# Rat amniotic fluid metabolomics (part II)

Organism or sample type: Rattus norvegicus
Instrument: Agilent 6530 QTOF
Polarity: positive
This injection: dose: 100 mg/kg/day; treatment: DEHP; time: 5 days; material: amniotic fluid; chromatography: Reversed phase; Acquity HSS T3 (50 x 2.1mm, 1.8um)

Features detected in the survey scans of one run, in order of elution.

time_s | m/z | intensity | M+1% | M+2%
6 | 130.007 | 2.1e3 | - | -
10 | 143.036 | 3.3e3 | - | -
10 | 145.037 | 2.5e3 | - | -
11 | 143.995 | 2.8e3 | - | -
17 | 130.001 | 2.4e3 | - | -
21 | 130.005 | 2.2e3 | - | -
23 | 158.966 | 3.6e3 | - | -
29 | 141.006 | 6.4e3 | - | -
29 | 99.980 | 3.0e3 | - | -
29 | 129.019 | 2.5e3 | - | -
29 | 169.045 | 2.5e3 | - | -
29 | 213.963 | 2.1e3 | - | -
30 | 128.019 | 1.0e4 | - | -
30 | 66.020 | 9.5e3 | - | -
30 | 114.987 | 8.5e3 | - | -
30 | 68.983 | 7.9e3 | - | -
30 | 251.160 | 7.8e3 | - | -
30 | 142.034 | 6.4e3 | - | -
30 | 184.966 | 3.6e3 | - | -
30 | 156.014 | 3.3e3 | - | -
30 | 197.991 | 3.0e3 | - | -
30 | 241.999 | 2.1e3 | - | -
30 | 239.969 | 2.0e3 | - | -
30 | 239.018 | 2.0e3 | - | -
30 | 115.988 | 1.9e3 | - | -
30 | 265.016 | 1.1e4 | - | -
30 | 72.081 | 7.1e3 | - | -
30 | 268.949 | 4.4e3 | - | -
30 | 266.017 | 4.2e3 | - | -
30 | 267.014 | 3.8e3 | - | -
30 | 270.946 | 2.8e3 | - | -
30 | 382.929 | 2.0e3 | - | -
30 | 269.952 | 1.9e3 | - | -
31 | 115.087 | 9.9e3 | - | -
31 | 129.102 | 8.7e3 | - | -
31 | 70.066 | 3.6e3 | - | -
31 | 75.092 | 2.5e3 | - | -
31 | 157.082 | 1.9e3 | - | -
31 | 237.070 | 1.1e4 | - | -
31 | 64.017 | 8.7e3 | - | -
32 | 204.957 | 1.1e4 | - | -
32 | 441.032 | 1.1e4 | - | -
32 | 305.057 | 8.2e3 | - | -
32 | 577.007 | 8.2e3 | - | -
32 | 609.118 | 7.8e3 | - | -
32 | 644.995 | 7.7e3 | - | -
32 | 541.132 | 7.0e3 | - | -
32 | 156.078 | 3.1e3 | - | -
32 | 168.147 | 2.4e3 | - | -
32 | 155.079 | 1.1e4 | - | -
32 | 631.113 | 1.0e4 | - | -
32 | 340.932 | 9.8e3 | 18 | -
32 | 563.126 | 8.2e3 | - | -
32 | 476.906 | 8.0e3 | - | -
32 | 343.026 | 7.6e3 | - | -
32 | 544.895 | 6.7e3 | - | -
32 | 699.102 | 6.2e3 | - | -
32 | 748.859 | 5.4e3 | - | -
32 | 478.999 | 2.5e3 | - | -
32 | 185.070 | 2.2e3 | - | -
32 | 411.011 | 2.1e3 | - | -
33 | 177.061 | 1.1e4 | - | -
33 | 446.890 | 8.6e3 | - | -
33 | 378.900 | 8.1e3 | - | -
33 | 106.950 | 4.7e3 | - | -
34 | 402.826 | 8.5e3 | - | -
34 | 641.232 | 7.8e3 | - | -
34 | 413.138 | 7.1e3 | - | -
34 | 274.881 | 6.9e3 | - | -
34 | 148.937 | 5.9e3 | - | -
34 | 709.220 | 4.5e3 | - | -
34 | 405.157 | 3.4e3 | - | -
34 | 345.148 | 2.5e3 | - | -
34 | 207.052 | 1.0e4 | - | -
34 | 380.769 | 3.4e3 | - | -
34 | 694.619 | 2.4e3 | - | -
35 | 382.769 | 6.1e3 | - | -
35 | 440.729 | 4.1e3 | - | -
35 | 442.724 | 3.4e3 | - | -
35 | 384.764 | 3.0e3 | - | -
35 | 626.630 | 2.1e3 | - | -
36 | 644.687 | 2.2e3 | - | -
37 | 256.799 | 1.1e4 | - | -
37 | 494.825 | 9.9e3 | - | -
37 | 372.717 | 5.8e3 | - | -
37 | 492.829 | 5.2e3 | - | -
37 | 258.796 | 5.0e3 | - | -
37 | 374.715 | 4.6e3 | - | -
37 | 432.676 | 3.7e3 | - | -
37 | 429.049 | 2.9e3 | - | -
37 | 370.720 | 2.9e3 | - | -
37 | 612.747 | 2.2e3 | - | -
38 | 378.906 | 1.1e4 | - | -
38 | 320.946 | 1.1e4 | - | -
38 | 376.908 | 1.1e4 | - | -
38 | 262.988 | 1.0e4 | - | -
38 | 223.070 | 6.7e3 | - | -
38 | 496.823 | 5.9e3 | - | -
38 | 175.036 | 5.5e3 | - | -
38 | 380.901 | 4.1e3 | - | -
38 | 312.761 | 3.7e3 | - | -
38 | 56.035 | 2.3e3 | - | -
38 | 180.991 | 9.8e3 | - | -
38 | 273.098 | 6.0e3 | - | -
38 | 145.027 | 3.2e3 | - | -
39 | 146.092 | 4.2e3 | - | -
39 | 225.107 | 2.5e3 | - | -
39 | 129.045 | 2.2e3 | - | -
39 | 367.136 | 5.9e3 | - | -
39 | 269.100 | 4.9e3 | - | -
39 | 427.080 | 4.2e3 | - | -
39 | 340.070 | 3.6e3 | - | -
39 | 449.061 | 3.3e3 | - | -
40 | 401.174 | 2.4e3 | - | -
40 | 430.172 | 2.2e3 | - | -
41 | 301.100 | 1.0e4 | - | -
41 | 194.105 | 7.8e3 | - | -
41 | 221.994 | 4.2e3 | - | -
41 | 193.024 | 3.3e3 | - | -
41 | 141.059 | 3.0e3 | - | -
41 | 194.026 | 3.0e3 | - | -
41 | 279.953 | 2.9e3 | - | -
41 | 250.144 | 2.9e3 | - | -
41 | 190.981 | 5.0e3 | - | -
41 | 114.057 | 2.7e3 | - | -
41 | 149.087 | 2.0e3 | - | -
42 | 310.107 | 6.2e3 | 19 | -
42 | 163.108 | 3.2e3 | - | -
42 | 138.996 | 3.1e3 | - | -
42 | 114.061 | 2.3e3 | - | -
43 | 376.051 | 7.6e3 | 23 | -
43 | 494.966 | 5.1e3 | - | -
43 | 708.977 | 4.5e3 | - | -
43 | 219.081 | 3.0e3 | - | -
43 | 730.958 | 2.9e3 | - | -
43 | 157.005 | 2.7e3 | - | -
43 | 417.054 | 2.7e3 | - | -
43 | 665.012 | 8.0e3 | 26 | -
43 | 129.012 | 7.9e3 | - | -
43 | 686.994 | 6.7e3 | 28 | -
43 | 252.966 | 5.7e3 | - | -
43 | 643.030 | 4.5e3 | - | -
43 | 922.999 | 4.2e3 | 30 | -
43 | 439.037 | 4.2e3 | - | -
43 | 219.030 | 3.6e3 | - | -
43 | 430.017 | 3.6e3 | - | -
43 | 466.972 | 3.2e3 | - | -
43 | 879.022 | 3.1e3 | - | -
43 | 163.105 | 3.1e3 | - | -
43 | 383.098 | 2.9e3 | - | -
43 | 407.034 | 2.1e3 | - | -
43 | 488.957 | 1.9e3 | - | -
44 | 169.053 | 7.3e3 | - | -
44 | 156.069 | 7.2e3 | - | -
44 | 230.983 | 6.8e3 | - | -
44 | 204.056 | 4.3e3 | - | -
44 | 74.055 | 3.7e3 | - | -
44 | 119.009 | 2.3e3 | - | -
44 | 79.015 | 2.2e3 | - | -
44 | 444.987 | 2.0e3 | - | -
44 | 267.056 | 1.9e3 | - | -
44 | 169.086 | 6.8e3 | - | -
44 | 176.112 | 4.5e3 | - | -
44 | 173.036 | 4.0e3 | - | -
45 | 191.056 | 2.8e3 | - | -
45 | 408.026 | 2.7e3 | - | -
45 | 262.032 | 2.3e3 | - | -
45 | 125.982 | 9.7e3 | - | -
45 | 305.998 | 2.4e3 | - | -
45 | 128.065 | 2.2e3 | - | -
46 | 178.990 | 1.9e3 | - | -
47 | 168.027 | 6.7e3 | - | -
47 | 229.117 | 4.2e3 | - | -
47 | 170.083 | 2.6e3 | - | -
48 | 174.994 | 9.8e3 | - | -
48 | 56.048 | 6.8e3 | - | -
48 | 219.023 | 6.7e3 | - | -
48 | 128.984 | 3.1e3 | - | -
48 | 203.218 | 2.7e3 | - | -
48 | 164.918 | 2.4e3 | - | -
48 | 249.108 | 4.4e3 | - | -
48 | 146.027 | 3.5e3 | - | -
48 | 247.019 | 3.0e3 | - | -
49 | 233.981 | 6.3e3 | - | -
49 | 160.130 | 5.8e3 | - | -
49 | 205.033 | 5.5e3 | - | -
49 | 167.091 | 4.1e3 | - | -
49 | 146.164 | 2.3e3 | - | -
49 | 245.084 | 2.0e3 | - | -
49 | 192.030 | 1.1e4 | - | -
49 | 137.046 | 9.0e3 | - | -
49 | 159.025 | 8.3e3 | - | -
49 | 110.011 | 6.0e3 | - | -
49 | 142.938 | 2.6e3 | - | -
49 | 146.160 | 2.5e3 | - | -
49 | 176.032 | 2.4e3 | - | -
50 | 244.089 | 9.7e3 | - | -
50 | 266.072 | 9.3e3 | - | -
50 | 345.047 | 3.2e3 | - | -
50 | 154.051 | 2.7e3 | - | -
50 | 282.053 | 2.3e3 | - | -
50 | 209.990 | 2.2e3 | - | -
50 | 146.079 | 2.0e3 | - | -
50 | 303.056 | 9.3e3 | - | -
50 | 325.039 | 8.0e3 | - | -
50 | 190.078 | 3.8e3 | - | -
50 | 264.043 | 3.0e3 | - | -
50 | 129.517 | 3.0e3 | - | -
50 | 258.028 | 3.0e3 | - | -
50 | 304.047 | 2.5e3 | - | -
50 | 90.054 | 2.4e3 | - | -
50 | 111.530 | 2.1e3 | - | -
51 | 245.184 | 7.0e3 | - | -
51 | 281.075 | 5.6e3 | - | -
51 | 247.129 | 5.1e3 | - | -
51 | 493.162 | 2.9e3 | - | -
51 | 162.050 | 7.3e3 | - | -
51 | 214.010 | 5.8e3 | - | -
52 | 155.041 | 8.6e3 | - | -
52 | 219.096 | 4.6e3 | - | -
52 | 173.089 | 3.3e3 | - | -
52 | 115.050 | 2.8e3 | - | -
52 | 57.057 | 2.8e3 | - | -
52 | 246.068 | 2.1e3 | - | -
52 | 217.068 | 5.1e3 | - | -
53 | 217.124 | 2.4e3 | - | -
53 | 287.207 | 2.3e3 | - | -
53 | 130.185 | 2.8e3 | - | -
54 | 211.102 | 4.4e3 | - | -
54 | 344.061 | 3.4e3 | - | -
54 | 186.103 | 3.0e3 | - | -
54 | 227.079 | 2.7e3 | - | -
54 | 189.126 | 1.1e4 | - | -
54 | 248.063 | 1.0e4 | - | -
54 | 267.058 | 5.4e3 | - | -
54 | 74.023 | 4.0e3 | - | -
54 | 84.078 | 3.7e3 | - | -
54 | 144.099 | 3.3e3 | - | -
54 | 322.076 | 2.6e3 | - | -
54 | 245.076 | 2.0e3 | - | -
54 | 172.972 | 1.9e3 | - | -
55 | 475.154 | 1.1e4 | 25 | -
55 | 405.173 | 3.8e3 | - | -
55 | 370.053 | 3.2e3 | - | -
55 | 473.138 | 2.7e3 | 21 | -
55 | 168.064 | 6.6e3 | - | -
55 | 349.068 | 3.1e3 | 34 | -
55 | 367.156 | 2.6e3 | - | -
55 | 126.051 | 2.5e3 | - | -
56 | 173.040 | 1.1e4 | - | -
56 | 385.207 | 9.1e3 | - | -
56 | 113.049 | 2.8e3 | - | -
56 | 196.072 | 2.0e3 | - | -
56 | 337.208 | 1.1e4 | 21 | -
56 | 315.227 | 7.6e3 | - | -
56 | 386.117 | 4.0e3 | 25 | -
56 | 213.039 | 3.2e3 | - | -
56 | 216.205 | 3.2e3 | - | -
56 | 265.024 | 2.1e3 | - | -
56 | 241.007 | 1.9e3 | - | -
57 | 120.064 | 4.6e3 | - | -
57 | 310.063 | 2.7e3 | - | -
57 | 196.068 | 1.9e3 | - | -
57 | 205.050 | 9.4e3 | - | -
57 | 305.098 | 6.0e3 | 22 | -
57 | 327.078 | 4.5e3 | 25 | -
57 | 128.986 | 3.9e3 | - | -
57 | 288.119 | 3.7e3 | - | -
57 | 273.107 | 3.0e3 | - | -
57 | 188.100 | 2.9e3 | - | -
57 | 87.023 | 2.1e3 | - | -
57 | 369.076 | 1.9e3 | - | -
58 | 153.052 | 6.7e3 | - | -
58 | 233.987 | 5.7e3 | - | -
58 | 119.048 | 4.7e3 | - | -
58 | 486.169 | 3.9e3 | - | -
58 | 247.137 | 3.6e3 | - | -
58 | 181.103 | 3.0e3 | - | -
58 | 61.010 | 2.6e3 | - | -
58 | 278.037 | 2.4e3 | 28 | -
58 | 340.098 | 2.0e3 | - | -
58 | 550.151 | 2.0e3 | - | -
58 | 369.080 | 1.9e3 | - | -
58 | 123.043 | 9.5e3 | - | -
58 | 219.017 | 7.6e3 | - | -
58 | 156.074 | 6.2e3 | - | -
58 | 220.035 | 4.6e3 | - | -
58 | 299.109 | 3.4e3 | - | -
58 | 206.047 | 3.0e3 | - | -
59 | 170.013 | 9.0e3 | - | -
59 | 110.011 | 7.5e3 | - | -
59 | 155.043 | 2.8e3 | - | -
59 | 176.119 | 2.6e3 | - | -
59 | 114.054 | 8.1e3 | - | -
59 | 343.160 | 5.1e3 | - | -
60 | 282.118 | 6.0e3 | - | -
60 | 185.984 | 2.4e3 | - | -
60 | 263.122 | 1.9e3 | - | -
60 | 147.073 | 1.2e4 | - | -
60 | 236.997 | 1.1e4 | 9 | -
60 | 258.109 | 4.8e3 | - | -
60 | 113.503 | 4.3e3 | - | -
60 | 229.152 | 4.3e3 | 19 | -
60 | 262.127 | 4.0e3 | - | -
60 | 58.064 | 3.1e3 | - | -
60 | 161.010 | 3.1e3 | - | -
60 | 412.053 | 2.5e3 | - | -
60 | 335.975 | 2.5e3 | - | -
60 | 287.978 | 2.2e3 | - | -
60 | 307.026 | 1.9e3 | - | -
61 | 116.103 | 8.0e3 | - | -
61 | 162.110 | 6.6e3 | - | -
61 | 136.506 | 6.3e3 | - | -
61 | 230.987 | 5.7e3 | - | -
61 | 212.007 | 4.9e3 | 19 | -
61 | 139.002 | 4.7e3 | - | -
61 | 321.013 | 3.9e3 | - | -
61 | 423.008 | 3.5e3 | - | -
61 | 429.024 | 3.0e3 | - | -
61 | 604.078 | 2.9e3 | - | -
61 | 210.057 | 2.6e3 | - | -
61 | 287.982 | 2.1e3 | - | -
61 | 193.035 | 1.9e3 | - | -
61 | 127.501 | 2.1e3 | - | -
62 | 138.049 | 4.6e3 | - | -
62 | 249.052 | 3.8e3 | - | -
62 | 349.009 | 2.7e3 | - | -
63 | 148.099 | 3.5e3 | - | -
63 | 168.027 | 2.8e3 | - | -
63 | 247.013 | 2.8e3 | - | -
63 | 198.074 | 2.8e3 | - | -
63 | 90.501 | 2.6e3 | - | -
63 | 338.053 | 2.4e3 | - | -
63 | 275.007 | 2.4e3 | - | -
63 | 101.021 | 2.3e3 | - | -
63 | 211.114 | 2.0e3 | - | -
64 | 143.031 | 3.6e3 | - | -
64 | 198.007 | 2.8e3 | - | -
64 | 295.065 | 5.1e3 | 22 | -
64 | 172.129 | 3.4e3 | - | -
64 | 202.114 | 1.9e3 | - | -
65 | 190.142 | 3.8e3 | 19 | -
65 | 86.059 | 3.6e3 | - | -
65 | 226.060 | 3.2e3 | - | -
65 | 173.041 | 2.5e3 | - | -
65 | 144.102 | 2.4e3 | - | -
65 | 145.039 | 2.8e3 | - | -
66 | 151.055 | 3.1e3 | - | -
66 | 191.023 | 4.1e3 | - | -
67 | 192.050 | 3.0e3 | - | -
67 | 174.035 | 2.5e3 | - | -
69 | 122.028 | 4.0e3 | - | -
70 | 105.014 | 2.4e3 | - | -
70 | 214.002 | 4.6e3 | - | -
70 | 259.091 | 4.0e3 | - | -
70 | 111.530 | 3.3e3 | - | -
70 | 140.067 | 3.2e3 | - | -
70 | 105.016 | 2.6e3 | - | -
71 | 91.017 | 1.1e4 | - | -
71 | 214.005 | 4.3e3 | - | -
71 | 149.023 | 2.0e3 | - | -
71 | 191.022 | 5.8e3 | - | -
71 | 125.527 | 2.6e3 | - | -
72 | 141.957 | 9.8e3 | - | -
72 | 90.054 | 5.2e3 | - | -
72 | 205.062 | 3.6e3 | - | -
72 | 169.056 | 3.2e3 | - | -
72 | 145.033 | 2.1e3 | - | -
73 | 132.071 | 9.8e3 | - | -
73 | 182.983 | 3.1e3 | - | -
73 | 126.979 | 2.0e3 | - | -
73 | 172.975 | 4.4e3 | - | -
73 | 174.993 | 3.6e3 | - | -
73 | 168.013 | 3.4e3 | - | -
73 | 170.016 | 3.2e3 | - | -
73 | 158.002 | 2.9e3 | - | -
74 | 192.065 | 5.6e3 | - | -
74 | 114.054 | 4.7e3 | - | -
74 | 142.957 | 1.9e3 | - | -
75 | 153.039 | 7.9e3 | - | -
75 | 266.033 | 3.5e3 | - | -
75 | 160.104 | 2.8e3 | - | -
76 | 189.007 | 6.5e3 | - | -
76 | 202.115 | 4.6e3 | - | -
76 | 138.053 | 3.4e3 | - | -
76 | 127.035 | 2.5e3 | - | -
76 | 324.072 | 2.4e3 | - | -
76 | 229.152 | 4.4e3 | - | -
76 | 226.052 | 2.4e3 | - | -
77 | 119.047 | 1.0e4 | - | -
77 | 147.067 | 9.0e3 | - | -
77 | 582.174 | 7.0e3 | 32 | -
77 | 363.152 | 7.0e3 | 24 | -
77 | 499.068 | 4.9e3 | 26 | -
77 | 266.031 | 4.8e3 | - | -
77 | 385.136 | 3.4e3 | - | -
77 | 124.045 | 2.1e3 | - | -
78 | 220.034 | 7.0e3 | - | -
78 | 213.120 | 4.5e3 | - | -
78 | 401.102 | 2.6e3 | - | -
